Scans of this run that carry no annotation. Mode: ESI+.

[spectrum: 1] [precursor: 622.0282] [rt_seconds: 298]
m/e          Height
133.1040     77
181.0118     51
232.9214     71
243.9479     93
247.9347     68
248.9783     51
270.0056     97
289.9406     73
418.8842     55
477.9905     125
508.0089     66
540.0071     75
605.6152     55
622.0295     999

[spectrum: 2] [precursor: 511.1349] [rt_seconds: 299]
m/e          Height
131.0484     56
193.0855     60
207.1369     58
287.1296     78
422.1044     66
423.1225     80
427.0667     72
467.0027     60
478.0818     78
493.1315     78
496.1066     64
508.0993     76
509.1241     127
511.1375     999

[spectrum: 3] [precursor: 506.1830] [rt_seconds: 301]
m/e          Height
123.0814     60
163.0360     36
175.0399     513
189.0547     69
191.0322     50
201.0551     55
241.0886     124
243.1026     364
244.1051     84
267.1021     314
268.1127     61
285.1127     999
286.1183     142
287.1192     43

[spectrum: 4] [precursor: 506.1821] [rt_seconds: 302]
m/e          Height
159.0418     55
163.0404     91
175.0411     521
176.0404     121
189.0551     69
201.0556     79
241.0905     107
243.1030     474
244.1055     59
267.0657     63
267.1036     617
268.1048     99
285.1130     999
286.1140     195

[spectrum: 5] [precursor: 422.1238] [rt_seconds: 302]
m/e          Height
128.9630     65
129.0718     61
162.0235     63
181.0603     65
184.0509     61
199.0738     87
213.0559     104
227.0705     250
228.0729     77
229.0854     166
301.0924     102
405.0343     108
405.0960     999
406.1007     134

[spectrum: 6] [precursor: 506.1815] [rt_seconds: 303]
m/e          Height
163.0396     44
175.0390     136
189.0533     35
201.0552     40
227.0706     24
241.0811     43
243.1041     61
244.1078     29
245.1161     23
267.1054     158
268.1078     38
285.1125     999
286.1144     144
287.1223     38

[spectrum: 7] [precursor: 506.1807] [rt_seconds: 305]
m/e          Height
123.0794     35
163.0386     50
175.0396     261
189.0578     46
191.0310     27
201.0540     47
241.0884     68
243.1003     226
244.1066     57
267.1007     302
268.1028     60
285.1130     999
286.1147     176
287.1197     31

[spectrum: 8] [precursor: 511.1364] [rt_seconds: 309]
m/e          Height
175.0248     71
186.0684     71
190.0537     140
239.0083     74
251.0689     174
255.1305     71
267.0770     100
362.9745     87
409.0583     103
447.0166     92
453.1199     142
466.0905     100
478.0884     177
511.1333     999

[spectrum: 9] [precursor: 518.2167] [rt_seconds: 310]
m/e          Height
175.0395     251
189.0490     187
215.0674     517
259.0468     204
267.0986     326
273.0609     496
274.0724     999
281.1178     251
285.1165     550
455.1542     350
473.1627     731
474.1595     431
475.1796     173
518.2169     948

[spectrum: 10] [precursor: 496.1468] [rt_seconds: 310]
m/e          Height
211.0340     207
217.0715     84
251.0674     291
264.0818     131
267.1223     84
307.0312     84
307.0945     466
343.1692     102
383.0603     96
422.0939     82
433.0869     134
493.1296     140
494.1206     149
496.1451     999

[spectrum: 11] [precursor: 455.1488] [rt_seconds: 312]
m/e          Height
92.0926      77
175.0361     316
176.0478     147
213.0562     183
226.0606     70
257.0383     72
267.0979     222
281.1154     75
349.0690     70
361.0672     157
395.1634     72
398.9322     82
453.1090     75
455.1526     999

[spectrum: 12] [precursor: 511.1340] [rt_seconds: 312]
m/e          Height
140.9775     48
147.0419     186
219.1028     160
220.1039     132
277.0995     46
366.1433     63
407.0838     59
471.1371     75
478.0873     129
479.0946     57
496.1015     76
509.1149     50
509.1561     83
511.1378     999

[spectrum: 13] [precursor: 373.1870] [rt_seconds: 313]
m/e          Height
111.0420     60
129.0540     70
160.1206     29
169.0826     45
170.1025     40
171.0953     34
187.0954     482
197.0374     32
199.9993     31
218.0565     29
245.1310     68
251.1001     30
371.1464     47
373.1827     999

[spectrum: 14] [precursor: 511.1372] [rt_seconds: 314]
m/e          Height
119.0871     85
147.0457     93
184.1110     83
215.0733     90
273.0648     93
450.0486     98
450.1042     114
478.1089     168
479.0980     150
496.1078     263
497.1018     93
497.1370     85
509.1320     126
511.1313     999

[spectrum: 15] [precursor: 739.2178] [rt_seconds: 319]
m/e          Height
226.9621     92
227.0685     51
270.0460     52
294.0502     54
307.0694     58
375.0818     52
423.0860     76
424.0887     143
498.1279     52
511.1480     69
551.1713     69
552.1762     63
701.2862     61
739.2189     999

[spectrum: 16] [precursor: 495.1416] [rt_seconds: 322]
m/e          Height
229.0910     15
230.0883     8
251.0694     88
252.0724     20
261.1832     8
265.0831     14
267.0642     151
268.0684     55
275.0863     9
372.1145     8
380.1386     8
450.0932     9
457.1603     12
495.1420     999

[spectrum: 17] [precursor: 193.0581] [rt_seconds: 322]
m/e          Height
113.9654     77
114.9724     174
128.0621     127
128.9526     124
130.0330     97
152.0187     141
155.0843     87
161.0348     171
165.0130     111
170.0421     999
175.1197     101
179.0127     131
179.0430     325
193.0570     107

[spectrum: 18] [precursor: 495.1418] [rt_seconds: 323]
m/e          Height
175.0438     15
213.0515     16
251.0688     81
265.0835     89
266.0854     32
267.0620     104
268.0767     26
273.0776     43
275.0768     20
371.1095     35
378.1068     50
379.1077     24
476.1342     18
495.1413     999

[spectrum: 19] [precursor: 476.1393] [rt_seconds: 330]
m/e          Height
175.0402     131
187.0413     29
229.0858     858
230.0915     141
251.0679     999
252.0704     144
266.0695     168
269.0766     264
275.0775     61
303.0534     61
365.1102     32
371.1061     132
380.1145     46
473.1484     34

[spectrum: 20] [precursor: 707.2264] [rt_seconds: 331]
m/e          Height
229.0866     77
242.1205     45
251.0693     999
252.0723     217
257.0768     48
266.0769     67
269.0783     122
270.0850     85
284.0847     45
371.1084     219
383.1460     186
476.1378     345
479.1488     154
480.1529     94

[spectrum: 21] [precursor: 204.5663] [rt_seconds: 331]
m/e          Height
128.9572     442
131.9741     328
142.9947     344
160.0211     950
161.0383     590
161.1280     672
172.0236     819
182.0494     950
184.9914     393
188.0434     328
188.0947     410
192.0363     999
193.0405     508
193.0574     508

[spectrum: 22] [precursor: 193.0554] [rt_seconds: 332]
m/e          Height
134.1677     253
135.0423     153
150.0287     100
160.0217     141
161.0322     241
161.1592     129
169.0568     112
170.0428     999
170.9884     194
177.0656     135
178.0263     570
179.0287     312
179.0460     347
187.2359     182

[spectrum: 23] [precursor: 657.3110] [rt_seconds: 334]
m/e          Height
187.0993     30
227.0878     34
227.1206     16
228.0929     15
245.1384     72
395.1625     16
397.2498     13
413.1763     134
414.1850     36
429.1740     14
453.2156     53
549.1391     16
551.1165     13
657.3077     999

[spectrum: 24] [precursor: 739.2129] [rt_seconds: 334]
m/e          Height
102.0714     40
213.0520     43
251.0710     74
271.0707     43
307.0923     98
308.0995     77
323.0721     45
407.0790     43
424.0965     109
511.1248     120
551.1660     50
736.2176     50
737.2300     56
739.2181     999

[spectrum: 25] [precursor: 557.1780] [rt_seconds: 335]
m/e          Height
241.0852     43
251.0632     31
252.0808     32
286.1114     71
297.0759     35
307.0924     171
329.1334     54
333.1295     29
362.0119     32
498.1532     38
511.1363     386
512.1423     168
513.1536     29
557.1765     999

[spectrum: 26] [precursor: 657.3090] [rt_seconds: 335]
m/e          Height
129.0536     31
167.0672     22
169.0867     33
242.1182     25
245.1414     56
246.1436     28
313.1084     28
370.1149     25
375.1552     23
413.1777     109
414.1699     34
415.1830     27
453.2101     80
657.3093     999

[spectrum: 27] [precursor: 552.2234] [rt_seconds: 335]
m/e          Height
175.0371     325
192.0395     83
199.0367     79
205.0437     120
241.0867     115
243.1006     179
267.1016     240
285.1107     999
286.1213     149
362.0858     95
453.1261     142
481.9805     81
511.1348     79
550.1359     91

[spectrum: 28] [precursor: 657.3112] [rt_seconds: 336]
m/e          Height
175.0391     26
187.0985     41
213.0562     22
227.0910     68
245.1425     43
267.1159     31
355.1311     22
410.1328     34
413.1797     180
414.1754     29
429.1309     27
453.1624     28
453.2138     64
657.3106     999

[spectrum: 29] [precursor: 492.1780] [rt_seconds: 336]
m/e          Height
187.0412     77
251.0694     255
264.1007     999
265.1053     226
267.0991     91
272.0554     55
273.0577     80
282.1142     164
283.1129     57
285.1183     115
378.0898     65
401.2434     71
445.2335     63
455.1514     79

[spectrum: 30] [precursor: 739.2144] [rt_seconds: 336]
m/e          Height
185.0218     33
198.0343     28
251.0677     30
267.0752     35
307.0956     100
325.0981     52
409.0658     38
423.0822     52
424.0887     34
425.0905     27
511.1353     81
512.0901     25
736.2341     59
739.2180     999

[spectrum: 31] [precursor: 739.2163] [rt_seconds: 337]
m/e          Height
215.0407     33
227.0307     37
253.0435     31
274.2740     42
307.0937     114
325.1169     36
409.0652     48
424.0897     69
425.0997     63
511.1282     37
512.1085     36
551.1758     55
736.2167     39
739.2167     999

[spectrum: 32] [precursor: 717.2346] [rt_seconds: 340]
m/e          Height
175.0385     596
213.0553     728
215.0698     289
239.0694     183
241.0813     336
401.1048     583
431.1114     201
453.1315     175
471.1406     191
507.1765     281
681.2145     999
682.2140     421
699.2318     601
700.2253     364

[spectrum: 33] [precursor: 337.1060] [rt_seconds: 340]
m/e          Height
113.8799     64
124.0758     41
152.9526     43
161.1360     31
177.0216     44
199.0509     29
219.0638     101
229.0871     34
282.0361     35
307.0018     34
316.0551     47
331.0497     58
334.0815     31
337.1071     999

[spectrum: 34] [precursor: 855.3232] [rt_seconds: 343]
m/e          Height
175.0393     202
205.0858     548
213.0552     241
219.1018     241
231.0995     205
249.1130     999
250.1152     157
361.1121     210
387.1254     225
393.1346     826
394.1364     176
419.1529     695
437.1592     829
438.1572     223

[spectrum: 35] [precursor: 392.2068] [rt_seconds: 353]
m/e          Height
162.9993     137
176.0461     122
199.0823     176
215.0214     118
227.0723     426
229.0852     132
245.0848     397
283.0701     132
307.0493     250
329.1380     553
347.1476     514
348.1553     157
365.1497     132
392.2036     999

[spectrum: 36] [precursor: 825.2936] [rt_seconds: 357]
m/e          Height
84.0588      50
175.0432     43
213.0613     60
251.0702     167
252.0811     46
369.1401     50
417.1624     68
478.7821     46
479.0984     120
479.1498     999
480.1098     51
480.1505     214
481.1517     78
530.0444     46

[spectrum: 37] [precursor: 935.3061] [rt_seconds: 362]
m/e          Height
213.0550     35
251.0667     149
265.0804     22
316.0558     30
479.1452     999
480.1491     230
481.1471     71
719.3692     23
739.2100     20

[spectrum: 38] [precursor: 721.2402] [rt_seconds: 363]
m/e          Height
175.0381     38
251.0695     137
252.0719     25
285.1095     51
479.1471     999
480.1497     328
481.1555     33

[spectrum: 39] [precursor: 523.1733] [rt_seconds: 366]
m/e          Height
265.0836     999
266.0865     146
281.0789     220
282.0799     36
299.0881     51

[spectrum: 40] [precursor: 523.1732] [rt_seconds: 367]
m/e          Height
265.0841     999
266.0866     134
281.0797     174
283.0893     20
299.0909     35

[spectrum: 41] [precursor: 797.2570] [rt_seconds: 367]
m/e          Height
281.0789     999
282.0834     123
283.0843     22
299.0914     225
300.0924     36
539.1703     284
540.1669     82
541.1839     21

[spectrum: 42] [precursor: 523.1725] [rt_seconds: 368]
m/e          Height
189.0564     22
210.0922     25
244.0593     31
244.1083     23
259.0938     46
261.0972     25
265.0831     999
266.0876     122
281.0773     103
282.0839     33
299.0901     49
416.1255     36
479.1501     23
498.1240     26

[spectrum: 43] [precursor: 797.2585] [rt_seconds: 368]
m/e          Height
213.0565     216
267.1198     59
281.0793     999
282.0856     260
299.0940     277
385.0372     52
479.1475     552
479.2747     57
480.1068     89
480.1632     241
481.1649     159
539.1648     193
540.1488     65
540.1811     85

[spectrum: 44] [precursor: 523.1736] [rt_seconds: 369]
m/e          Height
161.0550     67
161.1375     65
189.0587     104
244.0593     110
265.0807     999
266.0909     71
272.0534     112
281.0813     186
284.1054     86
299.0895     99
364.0333     73
366.1485     67
483.8269     69
498.1136     82

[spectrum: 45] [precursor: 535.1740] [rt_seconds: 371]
m/e          Height
177.0534     20
189.0517     17
229.0886     26
251.0691     65
259.0893     21
307.0957     349
308.0981     162
308.1828     37
309.1026     26
364.0314     28
377.4475     21
515.2058     26
532.1289     21
535.1727     999

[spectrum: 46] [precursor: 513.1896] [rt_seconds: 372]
m/e          Height
175.0397     411
189.0525     321
213.0572     292
227.0726     186
239.0730     440
243.1051     565
267.0978     418
285.1075     395
307.1325     247
399.0805     177
401.0992     543
402.0885     190
510.3580     267
513.1878     999

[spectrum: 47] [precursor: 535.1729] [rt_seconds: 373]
m/e          Height
138.0638     34
169.0680     36
189.0507     35
251.0647     62
307.0933     293
308.0962     84
372.2147     32
418.0946     31
470.1774     33
479.1431     46
515.1899     54
532.2280     29
533.2556     29
535.1735     999

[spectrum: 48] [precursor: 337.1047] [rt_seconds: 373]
m/e          Height
95.0840      26
157.1015     31
169.1051     21
257.7684     27
282.0724     20
282.9420     20
293.0869     25
308.9084     26
310.0707     40
310.1180     22
313.0498     28
316.3539     26
322.9123     22
337.1050     999

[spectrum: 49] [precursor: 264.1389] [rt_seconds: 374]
m/e          Height
103.0519     35
105.0493     44
131.0493     999
132.0553     167
134.0987     132
174.9724     32
176.9100     34
178.0868     31
198.9572     31
200.9377     37
205.1337     35
222.1256     29
227.0376     31
264.1407     230

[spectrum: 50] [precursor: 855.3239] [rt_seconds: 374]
m/e          Height
167.0693     528
175.0399     125
203.0701     73
213.0554     999
214.0576     172
233.1172     106
247.1369     244
401.1573     69
407.1489     179
408.1489     89
419.1492     158
437.1609     814
438.1644     98
439.1726     95

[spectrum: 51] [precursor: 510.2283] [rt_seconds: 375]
m/e          Height
168.0785     183
175.0466     149
191.0777     142
213.0572     471
222.1274     139
249.1187     139
264.1421     200
265.0849     186
280.1331     139
286.1191     278
378.1099     196
406.1522     196
474.2130     156
510.2279     999

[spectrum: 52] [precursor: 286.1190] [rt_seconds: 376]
m/e          Height
156.8929     87
165.0692     94
175.0421     63
187.0226     106
196.0337     71
215.1003     106
227.0572     102
228.0671     94
229.0805     122
242.0850     87
270.0799     75
271.0875     295
273.0661     79
286.1148     999

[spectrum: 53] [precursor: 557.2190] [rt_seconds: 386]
m/e          Height
95.0469      80
272.0540     325
273.0637     163
296.1001     89
299.1304     135
311.1207     104
312.1289     80
329.1376     999
330.1482     323
363.0665     87
499.2803     85
501.1523     492
502.1580     169
557.2241     210

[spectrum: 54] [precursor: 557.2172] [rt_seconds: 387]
m/e          Height
197.1158     293
213.0601     268
229.1578     477
272.0537     954
285.1094     259
311.1284     343
329.1401     751
330.1461     363
351.1617     283
439.1972     268
455.2505     268
499.2650     999
555.2150     303
557.2178     447

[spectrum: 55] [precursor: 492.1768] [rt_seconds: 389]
m/e          Height
131.0454     70
147.0665     68
184.0737     152
223.9510     57
246.0787     114
251.0665     455
252.0370     63
252.0740     123
263.1240     72
264.1023     74
265.0896     57
278.0983     57
462.9430     72
492.1794     999

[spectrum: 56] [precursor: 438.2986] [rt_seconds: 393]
m/e          Height
81.0696      52
83.0879      53
93.0262      60
173.0177     120
189.0452     65
212.1138     55
217.1762     65
299.2659     71
338.1015     76
365.1036     57
395.2573     434
396.2434     79
426.1075     53
438.2982     999

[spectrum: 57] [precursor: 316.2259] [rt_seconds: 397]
m/e          Height
102.0854     65
134.1028     61
149.0600     839
150.0647     169
190.0682     108
205.0567     65
213.9877     74
225.0389     86
229.0300     86
259.0922     74
283.0279     74
299.0706     68
314.1573     86
316.2231     999

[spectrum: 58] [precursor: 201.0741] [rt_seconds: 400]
m/e          Height
114.9721     99
131.0479     90
156.1753     99
159.0459     116
167.0403     116
172.0827     111
176.9695     90
177.9574     86
178.0592     815
187.0656     197
190.0682     150
192.0676     352
192.2066     133
201.0740     999

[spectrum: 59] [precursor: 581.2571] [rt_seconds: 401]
m/e          Height
90.9770      25
136.8245     20
187.0961     26
219.0641     22
245.1216     35
337.1058     160
338.1113     55
355.1356     31
395.1663     61
470.1736     22
490.4065     23
579.1938     36
579.2501     45
581.2582     999

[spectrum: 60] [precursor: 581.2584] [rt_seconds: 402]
m/e          Height
165.0604     23
187.0967     38
229.0903     33
243.0958     25
246.0830     23
283.0810     27
337.1076     45
356.1577     27
388.8163     27
431.1190     27
542.1465     32
551.8777     31
579.2607     139
581.2544     999

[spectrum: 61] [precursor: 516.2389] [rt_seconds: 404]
m/e          Height
131.0486     118
175.0382     227
189.0522     509
203.0725     200
241.0797     148
269.1198     150
297.1454     230
349.0628     189
381.3110     123
471.0918     93
471.1819     999
472.1798     200
514.1690     110
516.2388     104

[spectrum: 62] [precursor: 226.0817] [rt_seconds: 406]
m/e          Height
83.0508      263
159.0794     296
171.0757     252
173.0593     274
175.0393     999
201.0825     252
203.0666     307
206.0887     252
211.0745     274
214.0611     406
218.9524     263
221.0007     351
221.0704     373
224.0811     274

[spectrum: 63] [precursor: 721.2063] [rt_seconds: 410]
m/e          Height
163.0398     28
180.8899     33
209.0245     35
213.0583     65
214.0612     79
226.0188     29
307.1045     30
424.0904     96
425.1092     39
437.0997     30
493.1265     120
494.1273     51
495.1371     33
721.2061     999

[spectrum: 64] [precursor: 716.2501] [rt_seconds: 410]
m/e          Height
213.0553     999
214.0582     169
227.0732     76
267.1074     93
279.0977     64
387.0979     58
398.2563     65
401.1116     65
414.1179     54
493.1294     90
681.2117     73
699.2126     147
700.2236     65
713.1846     60

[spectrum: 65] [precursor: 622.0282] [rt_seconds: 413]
m/e          Height
137.0612     46
153.9803     46
204.0665     46
214.0571     46
289.9404     54
306.8704     57
309.0901     57
448.1387     47
475.9945     57
523.7536     64
540.0106     115
560.2247     56
619.3412     56
622.0325     999

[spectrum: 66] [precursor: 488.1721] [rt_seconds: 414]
m/e          Height
161.0600     39
175.0366     50
189.0551     124
201.0439     61
244.0608     420
245.0627     48
255.1013     40
265.0842     27
272.0560     664
273.0601     185
470.1582     81
471.1802     275
472.1870     86
488.1743     999

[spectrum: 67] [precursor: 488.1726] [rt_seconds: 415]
m/e          Height
131.0487     92
175.0417     184
189.0568     523
213.0618     108
244.0593     732
272.0551     800
273.0634     229
274.0663     101
283.1302     124
297.1189     108
448.0831     90
471.1826     881
472.1752     136
488.1685     999

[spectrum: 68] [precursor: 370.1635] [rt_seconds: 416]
m/e          Height
95.0860      171
134.0598     999
152.0470     117
152.0661     207
155.0665     166
184.1308     189
218.1194     567
219.1206     239
259.1032     144
264.0691     122
273.0848     117
302.0937     153
351.2392     135
368.2635     243

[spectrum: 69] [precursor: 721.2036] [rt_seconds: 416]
m/e          Height
185.0600     19
189.0564     24
213.0543     93
214.0594     45
215.0685     29
243.0929     25
307.0955     72
409.0746     27
424.0948     77
465.1398     22
493.1234     264
494.1439     76
495.1445     30
721.2039     999

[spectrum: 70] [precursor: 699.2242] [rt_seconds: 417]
m/e          Height
175.0394     324
213.0565     999
214.0592     173
215.0722     63
229.0921     77
241.0841     69
279.1016     305
335.0606     58
361.0807     59
453.1306     131
507.1868     85
681.2202     176
682.2126     98
699.2213     113

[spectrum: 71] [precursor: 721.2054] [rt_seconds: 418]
m/e          Height
213.0564     66
214.0579     39
277.0864     24
307.0957     70
308.0954     23
319.1048     41
423.0836     61
424.0920     79
437.0992     27
493.1146     122
493.1581     65
494.1318     29
701.2220     29
721.2049     999

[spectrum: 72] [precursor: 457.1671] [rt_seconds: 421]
m/e          Height
191.1792     148
211.0341     143
211.0727     247
229.0849     999
230.0886     287
240.0758     158
256.0621     143
313.2764     148
314.2802     168
337.1216     163
341.0719     163
405.0969     173
452.2086     153
457.1618     410

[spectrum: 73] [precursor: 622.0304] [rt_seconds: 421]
m/e          Height
161.0605     50
253.1355     72
257.0817     136
273.0822     59
289.9451     62
313.1460     149
314.1507     59
326.9716     64
331.9586     55
375.2496     59
393.9642     52
425.1129     52
540.0089     79
622.0252     999

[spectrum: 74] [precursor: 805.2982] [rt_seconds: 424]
m/e          Height
191.0162     21
251.0690     35
252.0694     21
265.0811     136
427.0697     21
493.0310     29
493.1061     88
493.1619     999
493.2437     22
494.1654     303
495.1688     73
548.6450     23

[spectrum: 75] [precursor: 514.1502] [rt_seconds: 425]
m/e          Height
181.0947     42
189.0505     67
196.1135     45
212.1142     41
243.0983     49
244.0638     209
266.1503     73
272.0583     372
273.0612     261
284.1684     64
285.1664     43
471.1788     112
512.2637     48
514.1510     999

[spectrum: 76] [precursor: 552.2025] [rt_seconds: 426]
m/e          Height
185.0612     88
213.0552     469
214.0550     136
244.0597     87
258.0829     95
270.0803     77
309.1039     83
324.1235     784
325.1285     237
430.1013     92
496.1417     93
526.9893     88
549.1926     58
552.2003     999

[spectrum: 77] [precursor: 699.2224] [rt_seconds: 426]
m/e          Height
175.0398     410
185.0573     123
187.0430     148
213.0557     999
229.0858     410
241.0921     174
243.1023     220
267.1017     190
268.1132     107
279.0975     121
285.1105     598
286.1137     107
453.1437     292
699.2191     508

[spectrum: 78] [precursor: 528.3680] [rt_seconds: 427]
m/e          Height
100.0796     42
196.1054     50
214.1268     44
243.1734     66
309.2153     51
401.2085     51
451.3193     53
453.1112     87
489.0837     46
497.1623     57
525.1398     162
525.1881     55
526.1470     53
528.3676     999

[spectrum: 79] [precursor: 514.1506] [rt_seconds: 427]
m/e          Height
189.0581     79
196.1083     68
226.1186     41
229.1320     42
244.0575     174
266.1545     64
272.0568     177
273.0645     315
274.0728     74
471.0329     43
471.1801     195
511.3463     63
512.2455     42
514.1494     999

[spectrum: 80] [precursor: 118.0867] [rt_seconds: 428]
m/e          Height
76.9268      43
118.0862     999

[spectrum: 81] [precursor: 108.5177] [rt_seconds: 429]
m/e          Height
87.0060      999
88.0255      157
96.0099      369
98.0162      133
104.0345     108

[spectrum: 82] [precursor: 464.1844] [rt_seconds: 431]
m/e          Height
120.0842     134
159.1109     125
201.0883     125
205.1187     125
265.0812     562
269.1237     138
321.0803     156
328.8281     120
353.1780     120
390.9087     116
396.1056     165
436.1301     134
462.1607     129
464.1904     999

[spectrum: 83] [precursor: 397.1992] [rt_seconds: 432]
m/e          Height
203.0687     119
205.1597     106
245.0789     328
246.0829     129
274.0847     106
275.1156     145
276.0979     170
285.1111     129
288.2852     112
303.1231     222
329.1329     225
333.6650     145
379.3034     122
397.1992     999

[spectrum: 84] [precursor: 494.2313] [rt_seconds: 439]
m/e          Height
185.0612     104
213.0573     534
224.1421     118
260.1433     97
266.1530     182
420.1587     130
422.1685     232
423.1762     135
436.1862     149
460.1825     111
476.2259     373
477.2249     105
492.0958     116
494.2344     999

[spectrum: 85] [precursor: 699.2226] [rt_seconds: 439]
m/e          Height
175.0422     137
189.0559     60
213.0546     999
214.0575     120
229.0904     55
241.0873     135
242.0885     62
269.1126     54
285.1163     49
413.1011     50
453.1376     57
681.2206     79
682.2239     57
699.2177     178

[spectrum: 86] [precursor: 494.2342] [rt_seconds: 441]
m/e          Height
213.0529     512
224.1420     133
245.1223     117
246.1299     114
260.1417     203
265.0886     263
266.1543     137
421.1803     247
422.1748     206
460.1895     171
461.2013     137
476.2247     318
477.2265     153
494.2331     999

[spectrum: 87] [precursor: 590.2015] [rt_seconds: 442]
m/e          Height
173.1330     74
191.1042     68
268.0566     100
294.0754     128
295.2451     74
306.1198     78
308.0891     177
310.1087     73
324.1228     401
325.1253     221
338.0980     101
381.2845     92
544.1711     149
590.2001     999

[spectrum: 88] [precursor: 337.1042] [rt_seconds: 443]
m/e          Height
95.0868      84
105.0697     48
109.0984     62
119.0735     62
199.1510     56
245.0469     50
273.1674     66
299.1758     63
300.1810     74
315.1184     69
323.1879     72
323.6935     210
335.1883     75
337.1037     999

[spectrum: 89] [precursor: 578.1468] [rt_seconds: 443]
m/e          Height
310.1009     74
344.7357     60
472.1182     60
494.0901     70
504.0616     75
510.0956     58
532.1448     85
534.0910     55
534.1161     58
550.1541     95
551.1086     65
560.1310     85
575.2188     94
578.1429     999

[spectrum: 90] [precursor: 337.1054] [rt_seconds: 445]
m/e          Height
120.9807     59
141.0241     49
159.0794     61
195.0521     108
199.1490     47
201.1674     51
214.1133     61
286.1566     63
310.1064     49
322.2408     71
326.2062     65
333.1390     57
335.2414     63
337.1046     999

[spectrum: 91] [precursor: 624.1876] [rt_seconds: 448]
m/e          Height
214.0616     123
244.0613     459
272.0562     858
273.0616     489
274.0665     124
351.9637     88
352.1302     109
353.1354     166
380.1798     99
534.1535     85
549.1801     197
622.0292     516
622.2094     447
624.1884     999

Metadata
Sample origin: Citrus sinensis
Mass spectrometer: maXis 4G
Study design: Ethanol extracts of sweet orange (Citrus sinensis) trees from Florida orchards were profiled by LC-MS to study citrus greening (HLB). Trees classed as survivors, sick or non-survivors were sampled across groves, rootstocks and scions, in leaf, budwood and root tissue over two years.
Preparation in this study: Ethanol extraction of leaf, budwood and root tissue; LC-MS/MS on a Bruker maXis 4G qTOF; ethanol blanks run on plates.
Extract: ethanol
Genotype: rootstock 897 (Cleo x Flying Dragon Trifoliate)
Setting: orchard grove
Health: Survivor
Material: Roots
Disease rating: 2
Strain: Ruby Red scion
Study: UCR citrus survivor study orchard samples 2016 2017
